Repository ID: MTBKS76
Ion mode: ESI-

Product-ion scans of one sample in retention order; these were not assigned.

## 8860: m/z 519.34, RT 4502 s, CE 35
++++ [>50%]:
501.26, 503.28
+++ [15-50%]:
502.29, 475.22, 504.28, 265.06, 476.26
++ [4-15%]:
519.35, 505.26, 477.35, 517.35

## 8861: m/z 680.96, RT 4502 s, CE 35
++++ [>50%]:
680.90, 281.03, 662.37, 218.93, 661.15, 663.26, 380.89, 330.97, 430.88, 613.72, 347.81
+++ [15-50%]:
653.26, 633.01, 612.85, 635.00, 636.51, 348.73, 634.29, 368.92, 610.82, 481.00, 665.24, 612.00, 528.56, 542.83, 318.90, 679.33, 616.06

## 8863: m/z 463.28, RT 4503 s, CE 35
++++ [>50%]:
447.27, 445.24
+++ [15-50%]:
448.26, 446.43
++ [4-15%]:
404.83, 208.92, 449.33, 463.27

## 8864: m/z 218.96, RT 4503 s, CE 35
++++ [>50%]:
160.90
++ [4-15%]:
161.92

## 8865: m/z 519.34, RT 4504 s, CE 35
++++ [>50%]:
501.25, 503.27
+++ [15-50%]:
502.29, 475.24, 504.27, 476.19, 265.05
++ [4-15%]:
519.34, 477.25, 505.30, 463.27, 517.34, 266.03

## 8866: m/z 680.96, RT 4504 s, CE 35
++++ [>50%]:
636.51, 280.89, 661.16, 634.14, 330.92, 663.12, 680.95, 380.98
+++ [15-50%]:
662.08, 218.90, 663.98, 610.78, 653.34, 613.15, 679.31, 348.92, 481.12, 368.87, 611.93, 418.89, 633.17, 635.04, 430.88, 592.96, 530.96, 542.77
++ [4-15%]:
596.91, 614.03

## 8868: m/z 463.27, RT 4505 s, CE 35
++++ [>50%]:
447.20, 445.21
+++ [15-50%]:
448.19, 446.22
++ [4-15%]:
404.82, 449.21, 208.92, 463.32

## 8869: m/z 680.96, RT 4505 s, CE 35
++++ [>50%]:
680.75, 663.20, 280.95, 661.12, 330.93, 380.94, 662.26
+++ [15-50%]:
634.80, 612.16, 430.93, 653.33, 218.99, 348.95, 633.78, 544.77, 636.16, 613.11, 664.21, 348.02, 480.92, 679.04, 610.52, 318.87, 566.75
++ [4-15%]:
611.18, 632.83, 542.61, 643.79

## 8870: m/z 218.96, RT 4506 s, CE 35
++++ [>50%]:
160.92
++ [4-15%]:
161.95

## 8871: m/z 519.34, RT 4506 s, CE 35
++++ [>50%]:
501.30, 503.29
+++ [15-50%]:
502.35, 475.23, 504.27, 265.03, 476.26
++ [4-15%]:
519.33, 505.35, 477.35, 517.31, 463.26, 473.03

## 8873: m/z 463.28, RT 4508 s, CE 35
++++ [>50%]:
447.20, 445.18
+++ [15-50%]:
448.18, 446.21
++ [4-15%]:
449.31, 208.95, 404.85

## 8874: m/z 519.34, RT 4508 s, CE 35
++++ [>50%]:
501.25, 503.30
+++ [15-50%]:
502.32, 475.19, 504.33
++ [4-15%]:
264.99, 476.22, 519.36, 477.26, 505.35, 517.33

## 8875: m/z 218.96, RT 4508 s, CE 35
++++ [>50%]:
160.91
++ [4-15%]:
161.98, 174.87

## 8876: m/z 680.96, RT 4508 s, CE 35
++++ [>50%]:
680.81, 281.01, 661.09, 662.24, 380.88, 663.22, 330.96
+++ [15-50%]:
610.85, 634.97, 218.93, 664.12, 635.98, 612.85, 430.91, 348.96, 368.98, 596.62, 347.89, 636.93, 613.98, 632.96, 542.79, 419.03, 665.10
++ [4-15%]:
634.00, 611.77, 544.88, 666.47

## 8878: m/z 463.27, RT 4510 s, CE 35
++++ [>50%]:
447.21
+++ [15-50%]:
445.18, 448.25, 446.23
++ [4-15%]:
404.70, 208.89, 449.26, 463.43

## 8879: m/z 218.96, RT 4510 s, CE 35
++++ [>50%]:
160.86
++ [4-15%]:
161.96, 174.93

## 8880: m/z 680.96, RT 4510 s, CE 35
++++ [>50%]:
660.94, 681.01, 281.05, 218.98, 380.92, 632.89, 662.97, 330.96, 634.78
+++ [15-50%]:
662.06, 653.20, 636.10, 348.94, 663.99, 610.76, 637.33, 481.09, 613.09, 431.00, 679.04, 418.94, 347.84, 614.05, 369.00, 543.06, 531.17, 220.99, 596.82

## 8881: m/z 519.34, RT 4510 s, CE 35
++++ [>50%]:
501.32, 503.27
+++ [15-50%]:
502.31, 475.28, 504.30
++ [4-15%]:
476.31, 265.06, 519.36, 477.38, 505.23, 517.28, 266.08

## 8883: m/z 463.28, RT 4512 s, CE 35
++++ [>50%]:
447.20, 445.22
+++ [15-50%]:
448.21, 446.23
++ [4-15%]:
404.89, 208.96, 449.26

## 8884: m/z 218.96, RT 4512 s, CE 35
++++ [>50%]:
160.88
++ [4-15%]:
161.97

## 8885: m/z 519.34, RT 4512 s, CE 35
++++ [>50%]:
501.29, 503.30
+++ [15-50%]:
502.32, 475.20, 476.26, 504.30, 264.99
++ [4-15%]:
519.41, 477.34, 505.34, 517.23

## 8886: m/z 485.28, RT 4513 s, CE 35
++++ [>50%]:
469.23, 470.21, 485.19
+++ [15-50%]:
280.11, 421.30, 429.25, 428.23, 437.86
++ [4-15%]:
471.31, 422.28, 415.96, 427.37, 369.96, 281.03, 430.29, 441.02, 413.12, 438.93, 455.15

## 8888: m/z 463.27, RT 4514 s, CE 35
++++ [>50%]:
447.21, 445.24
+++ [15-50%]:
448.22, 446.25
++ [4-15%]:
404.82, 208.93, 449.27, 463.23

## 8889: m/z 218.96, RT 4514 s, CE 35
++++ [>50%]:
160.86
++ [4-15%]:
161.83

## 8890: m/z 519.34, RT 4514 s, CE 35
++++ [>50%]:
501.31, 503.32
+++ [15-50%]:
502.34, 475.26, 504.28, 264.94
++ [4-15%]:
476.31, 519.44, 477.26, 505.34, 517.30

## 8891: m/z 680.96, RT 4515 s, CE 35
++++ [>50%]:
661.17, 663.19, 280.99, 330.84, 218.90, 632.79, 681.07, 380.98, 612.76, 430.98, 636.11, 634.95, 542.94
+++ [15-50%]:
662.13, 664.20, 610.62, 679.19, 633.90, 348.85, 653.39, 592.86, 480.96, 613.62, 347.89, 531.01, 611.78, 418.90, 533.09

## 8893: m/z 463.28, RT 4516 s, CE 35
++++ [>50%]:
447.19, 445.27
+++ [15-50%]:
448.19, 446.35
++ [4-15%]:
449.16, 404.84, 208.91

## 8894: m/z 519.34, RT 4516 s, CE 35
++++ [>50%]:
501.31, 502.44
+++ [15-50%]:
503.33, 475.20, 504.30, 265.00, 476.23
++ [4-15%]:
519.34, 477.27, 505.30, 517.29, 266.00

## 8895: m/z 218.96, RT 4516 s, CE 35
++++ [>50%]:
160.89
++ [4-15%]:
162.00

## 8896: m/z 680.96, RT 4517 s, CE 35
++++ [>50%]:
661.19, 634.36, 662.20, 663.31, 280.90, 653.22, 330.99, 679.24, 633.10, 636.44, 680.87, 218.92
+++ [15-50%]:
348.14, 612.66, 611.29, 635.33, 613.54, 380.92, 594.80, 368.89, 431.08, 621.18, 528.45, 349.07, 567.20, 371.88, 268.87, 525.08

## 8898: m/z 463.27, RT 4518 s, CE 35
++++ [>50%]:
447.17, 445.21
+++ [15-50%]:
448.21, 446.15
++ [4-15%]:
404.85, 449.26, 209.01

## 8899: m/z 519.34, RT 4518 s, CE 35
++++ [>50%]:
501.24, 503.32
+++ [15-50%]:
502.33, 475.21, 504.36
++ [4-15%]:
476.20, 264.93, 519.34, 477.32, 505.37, 517.40

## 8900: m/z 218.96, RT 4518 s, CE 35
++++ [>50%]:
160.89
++ [4-15%]:
161.92

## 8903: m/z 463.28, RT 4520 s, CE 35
++++ [>50%]:
447.18
+++ [15-50%]:
445.19, 448.20, 446.15
++ [4-15%]:
404.87, 208.90, 449.23

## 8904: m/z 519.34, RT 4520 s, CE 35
++++ [>50%]:
501.30, 503.27
+++ [15-50%]:
502.33, 475.26, 504.27, 264.95, 476.35
++ [4-15%]:
519.37, 505.31, 517.35, 477.37

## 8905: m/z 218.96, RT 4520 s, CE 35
++++ [>50%]:
160.85
++ [4-15%]:
161.83

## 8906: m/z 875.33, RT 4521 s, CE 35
++++ [>50%]:
727.87, 828.70
+++ [15-50%]:
709.99
++ [4-15%]:
668.08

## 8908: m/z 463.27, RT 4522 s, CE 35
++++ [>50%]:
447.27
+++ [15-50%]:
445.27, 448.26, 446.44
++ [4-15%]:
404.82, 208.94, 449.22, 463.30

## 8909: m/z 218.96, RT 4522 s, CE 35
++++ [>50%]:
160.87
++ [4-15%]:
161.85, 174.99

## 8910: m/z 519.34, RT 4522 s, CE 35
++++ [>50%]:
501.29, 503.28
+++ [15-50%]:
502.26, 475.25, 504.29, 476.26
++ [4-15%]:
265.06, 519.31, 477.31, 505.26, 517.34, 474.36, 463.34

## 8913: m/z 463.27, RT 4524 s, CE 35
++++ [>50%]:
447.27, 445.22
+++ [15-50%]:
448.25, 446.43
++ [4-15%]:
449.25, 404.94, 208.94

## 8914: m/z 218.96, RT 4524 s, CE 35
++++ [>50%]:
160.90
++ [4-15%]:
161.84

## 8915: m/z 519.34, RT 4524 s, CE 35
++++ [>50%]:
501.26, 503.27
+++ [15-50%]:
502.29, 475.25, 504.29, 264.97, 476.16
++ [4-15%]:
519.27, 505.37, 477.30, 463.23, 517.32

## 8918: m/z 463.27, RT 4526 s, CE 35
++++ [>50%]:
447.18, 445.17
+++ [15-50%]:
448.19, 446.17
++ [4-15%]:
208.92, 404.84, 449.27, 463.28

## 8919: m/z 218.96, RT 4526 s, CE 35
++++ [>50%]:
160.86
++ [4-15%]:
161.81

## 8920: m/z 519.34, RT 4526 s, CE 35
++++ [>50%]:
501.35, 503.33
+++ [15-50%]:
502.38, 475.27, 504.30, 476.29
++ [4-15%]:
265.02, 519.28, 505.27, 477.29, 517.36

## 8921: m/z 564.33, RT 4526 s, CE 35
++++ [>50%]:
504.10
+++ [15-50%]:
505.15
++ [4-15%]:
519.23

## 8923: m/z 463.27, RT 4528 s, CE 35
++++ [>50%]:
447.20, 445.23
+++ [15-50%]:
448.22, 446.23
++ [4-15%]:
404.89, 208.99, 449.23, 461.25

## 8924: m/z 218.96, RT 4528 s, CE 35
++++ [>50%]:
160.89
++ [4-15%]:
161.93

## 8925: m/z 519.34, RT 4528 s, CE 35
++++ [>50%]:
501.30, 503.29
+++ [15-50%]:
502.27, 475.24, 504.30, 264.99
++ [4-15%]:
476.26, 519.33, 477.27, 517.34, 505.22

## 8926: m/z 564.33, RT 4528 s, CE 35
++++ [>50%]:
504.19
+++ [15-50%]:
505.19
++ [4-15%]:
519.26
